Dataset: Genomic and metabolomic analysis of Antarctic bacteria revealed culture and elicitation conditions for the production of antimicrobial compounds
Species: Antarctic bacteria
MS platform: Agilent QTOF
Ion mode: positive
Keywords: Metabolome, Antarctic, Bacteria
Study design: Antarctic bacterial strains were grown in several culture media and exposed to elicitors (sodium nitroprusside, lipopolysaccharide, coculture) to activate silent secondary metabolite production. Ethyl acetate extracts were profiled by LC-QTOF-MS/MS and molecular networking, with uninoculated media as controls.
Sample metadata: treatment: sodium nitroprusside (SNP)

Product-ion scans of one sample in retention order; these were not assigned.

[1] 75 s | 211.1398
(81.031 65)
(84.954 30)
(86.094 77)
(95.082 75)
(139.988 297)
(140.065 406)
(179.036 129)
(184.039 71)
(184.983 199)
(186.119 152)
(195.046 178)
(208.115 110)
(211.143 999)

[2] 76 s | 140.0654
(52.948 193)
(53.000 279)
(55.052 438)
(69.032 155)
(81.054 652)
(84.082 139)
(85.030 260)
(96.077 999)
(104.048 191)
(107.060 161)
(115.056 695)
(116.047 230)
(116.061 108)
(117.063 144)
(140.067 235)

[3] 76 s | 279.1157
(87.044 32)
(87.100 74)
(95.083 26)
(119.089 105)
(120.085 27)
(125.094 136)
(129.053 95)
(137.094 90)
(139.118 57)
(155.067 136)
(165.062 54)
(175.113 132)
(175.149 67)
(179.107 76)
(195.075 125)
(197.079 94)
(203.179 76)
(218.118 82)
(220.088 60)
(220.976 38)
(221.111 62)
(221.186 41)
(223.096 51)
(225.127 27)
(229.093 67)
(233.130 28)
(234.150 47)
(237.884 26)
(243.232 26)
(252.101 52)
(255.113 75)
(261.146 158)
(262.147 30)
(279.120 999)

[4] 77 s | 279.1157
(85.065 215)
(86.066 195)
(95.081 364)
(96.054 361)
(103.054 218)
(105.067 211)
(118.072 440)
(129.053 230)
(139.058 999)
(145.099 281)
(146.107 186)
(147.088 190)
(148.997 253)
(157.098 570)
(159.115 291)
(161.100 395)
(165.050 363)
(186.112 548)
(188.995 252)
(196.071 218)
(197.128 403)
(199.031 344)
(203.177 771)
(210.073 187)
(217.123 346)
(219.139 283)
(221.114 523)
(221.186 185)
(235.088 385)
(239.075 336)
(249.105 401)
(250.112 341)
(251.130 306)
(261.148 545)
(262.052 498)
(279.113 793)

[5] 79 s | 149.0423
(61.010 168)
(65.036 25)
(67.056 62)
(71.035 25)
(72.956 29)
(73.047 622)
(74.050 64)
(75.028 125)
(76.025 196)
(77.040 35)
(79.054 190)
(88.952 37)
(89.042 54)
(90.040 64)
(91.055 25)
(95.084 21)
(103.043 34)
(104.982 23)
(105.071 35)
(107.047 22)
(107.065 36)
(108.066 50)
(115.005 383)
(117.000 58)
(120.044 112)
(133.015 999)
(134.017 165)
(135.012 118)
(136.007 43)
(136.022 26)
(137.048 261)

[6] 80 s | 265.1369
(55.051 45)
(93.067 36)
(96.993 145)
(161.131 50)
(164.023 37)
(197.098 84)
(225.159 62)
(265.138 999)

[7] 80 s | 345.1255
(121.046 47)
(123.074 28)
(173.118 10)
(174.089 58)
(177.118 24)
(197.020 37)
(212.075 48)
(232.127 60)
(243.171 12)
(244.083 38)
(304.077 21)
(327.109 12)
(328.925 83)
(329.196 74)
(345.128 999)

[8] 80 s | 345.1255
(72.079 484)
(85.061 267)
(97.062 293)
(106.062 436)
(120.044 583)
(121.045 348)
(148.983 725)
(149.991 245)
(183.075 440)
(219.131 522)
(246.077 384)
(252.162 967)
(273.063 76)
(282.103 250)
(284.196 406)
(316.176 57)
(327.119 462)
(328.117 450)
(345.124 999)

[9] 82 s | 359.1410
(98.057 5)
(136.068 9)
(162.995 38)
(183.107 8)
(225.105 23)
(269.905 9)
(283.089 9)
(286.123 6)
(303.154 7)
(316.016 9)
(341.134 67)
(343.165 14)
(359.143 999)

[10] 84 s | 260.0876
(69.028 119)
(76.997 69)
(83.004 231)
(84.013 47)
(86.090 76)
(93.049 59)
(94.060 53)
(97.023 385)
(105.026 58)
(120.038 267)
(120.073 106)
(121.021 71)
(121.097 47)
(122.024 99)
(125.017 412)
(136.069 522)
(137.069 48)
(144.072 236)
(145.076 62)
(146.088 58)
(156.074 172)
(162.048 999)
(163.062 49)
(176.059 53)
(186.086 203)
(187.092 50)
(190.076 156)
(191.068 101)
(192.069 86)
(200.060 47)
(204.057 161)
(218.071 99)
(219.088 203)
(220.100 47)
(242.068 61)
(260.087 864)

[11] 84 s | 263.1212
(57.027 429)
(83.078 178)
(97.007 44)
(97.054 249)
(136.028 477)
(137.034 429)
(138.047 133)
(164.022 63)
(175.088 542)
(191.062 163)
(219.091 999)
(219.107 487)
(223.149 261)
(230.124 106)
(236.029 132)
(237.015 109)
(237.070 577)
(238.022 168)
(245.219 167)
(248.975 307)
(250.958 524)
(252.935 184)
(254.913 362)

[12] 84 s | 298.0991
(99.074 8)
(121.097 33)
(130.056 13)
(131.063 19)
(132.072 8)
(133.080 21)
(140.062 14)
(157.130 16)
(161.125 23)
(171.053 8)
(210.006 16)
(229.049 11)
(239.077 57)
(241.100 19)
(254.041 14)
(255.109 25)
(256.079 13)
(272.160 9)
(281.094 23)
(283.078 16)
(283.101 15)
(283.136 11)
(298.097 999)

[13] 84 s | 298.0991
(51.018 378)
(55.011 229)
(56.044 577)
(57.030 999)
(91.048 384)
(93.025 194)
(93.060 228)
(106.059 383)
(108.076 489)
(119.062 339)
(121.043 510)
(127.051 154)
(130.040 430)
(159.091 487)
(164.063 608)
(172.028 317)
(186.045 271)
(187.045 720)
(188.069 208)
(192.067 226)
(193.069 496)
(197.054 189)
(201.062 199)
(210.046 182)
(211.055 343)
(213.094 137)
(214.049 491)
(226.058 237)
(228.041 158)
(229.060 185)
(241.056 978)
(242.030 429)
(244.056 111)
(256.059 358)
(282.075 110)
(284.056 121)

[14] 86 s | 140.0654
(52.998 47)
(55.020 75)
(58.063 85)
(72.078 29)
(74.094 29)
(79.049 40)
(80.994 78)
(81.051 23)
(81.069 35)
(95.083 39)
(96.077 218)
(97.080 67)
(122.981 46)
(123.113 17)
(140.065 999)

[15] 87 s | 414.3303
(98.095 999)
(249.162 252)

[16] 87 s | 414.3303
(153.058 293)
(300.076 278)
(303.106 999)
(381.811 360)
(412.139 372)

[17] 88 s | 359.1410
(163.000 182)
(201.125 30)
(206.078 20)
(219.133 97)
(220.138 39)
(286.083 21)
(293.115 50)
(323.114 82)
(341.134 134)
(345.157 79)
(359.145 999)

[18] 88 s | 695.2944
(271.108 296)
(319.147 275)
(359.141 999)
(359.827 174)
(360.151 328)
(361.159 315)
(431.981 154)
(447.167 113)
(449.157 129)
(564.167 273)
(665.341 69)

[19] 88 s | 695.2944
(62.982 391)
(162.996 999)
(302.107 740)
(314.115 180)
(351.991 385)
(359.145 964)
(360.157 273)
(417.124 203)
(507.060 479)
(669.263 36)
(678.373 115)

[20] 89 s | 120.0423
(51.023 79)
(55.055 76)
(63.030 50)
(64.926 84)
(65.041 999)
(66.041 163)
(67.031 211)
(67.923 30)
(74.923 67)
(76.030 59)
(77.044 25)
(91.056 48)
(94.040 33)
(103.051 169)

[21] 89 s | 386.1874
(57.034 46)
(133.087 32)
(251.128 35)
(253.144 53)
(288.155 34)
(309.020 9)
(327.237 53)
(330.096 73)
(352.189 16)
(370.194 51)
(370.214 80)
(372.326 15)
(386.193 999)

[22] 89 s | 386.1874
(86.100 116)
(93.070 29)
(162.058 38)
(163.059 35)
(183.888 23)
(186.050 104)
(193.011 36)
(195.140 51)
(233.115 39)
(233.128 42)
(234.121 69)
(235.128 182)
(245.016 42)
(251.130 293)
(252.132 225)
(253.144 999)
(254.141 130)
(254.165 27)
(271.082 60)
(286.148 25)
(288.154 98)
(298.072 23)
(300.156 25)
(367.796 83)
(368.128 43)
(386.190 359)

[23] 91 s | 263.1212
(136.036 249)
(191.077 30)
(205.034 91)
(237.083 78)
(245.203 91)
(245.223 128)
(263.118 999)

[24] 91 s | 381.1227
(164.033 144)
(193.123 31)
(209.082 201)
(227.991 97)
(236.057 27)
(237.077 375)
(247.066 79)
(259.173 73)
(265.069 308)
(272.047 32)
(272.082 30)
(291.165 62)
(325.037 25)
(325.985 52)
(340.136 132)
(340.171 79)
(354.138 23)
(360.373 89)
(367.268 91)
(378.928 33)
(381.118 999)

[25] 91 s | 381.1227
(56.047 314)
(57.028 414)
(59.043 128)
(117.046 147)
(136.031 999)
(164.025 907)
(165.032 118)
(176.062 152)
(209.072 215)
(214.155 77)
(237.076 749)
(238.082 204)
(246.141 145)
(249.109 238)
(260.236 101)
(264.111 78)
(265.084 213)
(267.114 162)
(282.080 121)
(296.100 32)
(299.114 58)
(340.182 121)
(351.080 64)
(353.165 130)

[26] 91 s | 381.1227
(108.041 313)
(120.977 80)
(135.084 295)
(136.032 999)
(137.035 118)
(164.024 483)
(185.134 140)
(191.072 84)
(192.049 82)
(214.047 108)
(231.132 34)
(262.076 72)
(292.118 213)

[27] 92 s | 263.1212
(55.042 970)
(107.070 275)
(119.067 170)
(121.033 697)
(121.043 188)
(136.023 999)
(137.027 801)
(150.936 254)
(164.016 816)
(173.074 150)
(191.093 346)

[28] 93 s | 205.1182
(51.012 323)
(53.028 203)
(58.055 484)
(67.041 103)
(77.026 999)
(78.032 186)
(79.040 463)
(83.075 268)
(91.039 180)
(105.019 347)
(107.038 87)
(107.062 340)
(108.027 143)
(115.039 160)
(117.057 82)
(136.070 241)
(141.056 338)
(143.055 148)
(153.052 117)
(163.044 192)
(178.959 28)
(190.143 206)

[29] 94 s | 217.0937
(60.076 42)
(65.035 345)
(68.995 814)
(77.032 443)
(79.048 165)
(85.057 71)
(91.048 248)
(103.047 725)
(105.065 77)
(106.057 999)
(107.067 218)
(108.078 303)
(115.048 130)
(117.049 681)
(118.058 36)
(120.076 187)
(121.079 72)
(130.059 152)
(131.059 141)
(134.053 292)
(145.026 83)
(145.072 481)
(146.078 716)
(147.053 116)
(148.068 90)
(157.891 49)
(159.089 463)
(160.071 709)
(162.086 143)
(176.061 84)
(177.067 77)
(179.199 151)
(188.085 182)
(189.099 218)
(199.076 285)

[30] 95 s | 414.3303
(59.043 31)
(81.065 7)
(83.079 16)
(95.079 9)
(98.090 285)
(100.082 36)
(120.036 9)
(121.071 7)
(123.112 27)
(175.062 21)
(187.140 15)
(326.950 24)
(380.320 7)
(396.313 29)
(397.325 51)
(414.331 999)

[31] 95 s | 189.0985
(51.019 313)
(56.076 208)
(58.061 64)
(62.985 119)
(65.034 271)
(67.048 286)
(77.036 999)
(79.048 308)
(80.044 109)
(81.026 195)
(91.049 116)
(93.063 195)
(102.943 233)
(103.046 289)
(104.046 177)
(105.052 369)
(105.067 255)
(106.066 125)
(117.038 101)
(118.062 64)
(130.056 83)
(144.071 632)
(144.098 22)
(146.077 228)
(147.059 235)

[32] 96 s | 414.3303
(93.074 11)
(98.097 24)
(99.077 11)
(106.061 15)
(117.076 16)
(120.043 29)
(133.106 12)
(151.059 23)
(162.055 26)
(163.051 21)
(167.146 10)
(200.066 28)
(215.144 10)
(219.159 42)
(230.106 27)
(236.063 12)
(236.106 14)
(236.165 16)
(240.097 15)
(261.139 33)
(273.141 16)
(279.154 219)
(280.159 46)
(281.144 17)
(288.156 35)
(313.153 14)
(329.773 20)
(354.121 11)
(359.105 11)
(380.189 14)
(384.167 12)
(399.077 13)
(399.215 15)
(400.197 26)
(401.026 20)
(414.336 999)

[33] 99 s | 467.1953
(93.073 33)
(129.061 59)
(139.110 105)
(164.031 46)
(167.105 192)
(169.109 40)
(185.119 999)
(186.119 213)
(237.087 83)
(247.068 75)
(255.114 27)
(265.081 183)
(266.082 73)
(269.120 37)
(283.094 306)
(320.124 39)
(382.205 60)
(385.157 52)
(404.281 53)
(405.309 53)
(449.190 131)
(450.251 54)
(451.197 27)
(452.153 37)
(467.201 510)

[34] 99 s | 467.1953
(69.068 70)
(71.049 64)
(89.059 33)
(111.087 85)
(117.051 37)
(120.046 51)
(121.106 107)
(123.115 73)
(127.073 35)
(136.039 177)
(146.029 74)
(162.059 59)
(164.034 184)
(167.101 61)
(177.051 110)
(185.116 999)
(186.122 244)
(199.127 60)
(209.092 126)
(224.072 54)
(233.083 30)
(237.090 188)
(239.181 61)
(251.099 55)
(265.080 261)
(266.090 76)
(283.086 154)
(284.092 40)
(291.142 39)
(311.072 33)
(315.159 93)
(349.123 60)
(357.212 31)
(449.190 49)
(450.189 42)
(467.201 85)

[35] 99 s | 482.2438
(105.073 509)
(165.086 999)
(287.109 218)
(322.200 335)
(327.048 257)
(349.189 504)
(350.193 284)
(366.128 592)
(400.238 474)
(417.755 162)
(419.233 145)
(420.249 996)
(451.293 153)
(464.168 128)
(464.223 310)
(467.343 224)
(468.331 249)

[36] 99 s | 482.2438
(111.081 199)
(119.089 396)
(139.086 134)
(147.081 172)
(148.091 177)
(162.053 131)
(242.894 162)
(264.112 92)
(266.123 35)
(279.153 211)
(283.168 48)
(285.834 32)
(286.172 121)
(286.979 126)
(288.112 123)
(322.071 30)
(329.203 83)
(338.070 155)
(347.164 117)
(349.130 262)
(349.199 783)
(386.169 68)
(420.243 999)
(421.249 117)
(451.236 197)
(465.193 62)
(465.276 171)
(467.307 28)
(482.248 254)

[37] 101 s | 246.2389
(55.041 48)
(57.071 442)
(58.068 64)
(58.075 89)
(62.060 32)
(68.994 41)
(70.067 999)
(71.071 92)
(82.077 85)
(86.061 42)
(88.077 546)
(90.078 73)
(91.057 73)
(92.055 28)
(106.084 31)
(117.058 34)
(147.052 43)
(147.072 36)
(184.206 35)

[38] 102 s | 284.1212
(123.081 999)
(137.046 375)
(144.061 608)
(151.077 252)
(171.108 314)
(227.110 310)
(228.108 338)
(266.077 588)
(269.000 841)

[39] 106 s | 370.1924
(84.042 36)
(101.069 70)
(120.040 24)
(125.102 33)
(129.069 43)
(130.046 43)
(147.075 44)
(178.087 26)
(200.034 55)
(235.131 999)
(236.132 222)
(253.191 24)
(254.154 30)
(315.178 22)

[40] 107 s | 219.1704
(57.036 43)
(71.046 83)
(86.098 10)
(95.088 51)
(109.104 22)
(119.087 75)
(123.116 106)
(145.104 42)
(149.132 18)
(156.865 46)
(161.107 14)
(164.038 12)
(165.097 9)
(175.146 9)
(191.089 42)
(192.064 8)
(192.079 24)
(193.061 9)
(201.974 25)
(203.142 50)
(203.180 53)
(219.174 999)
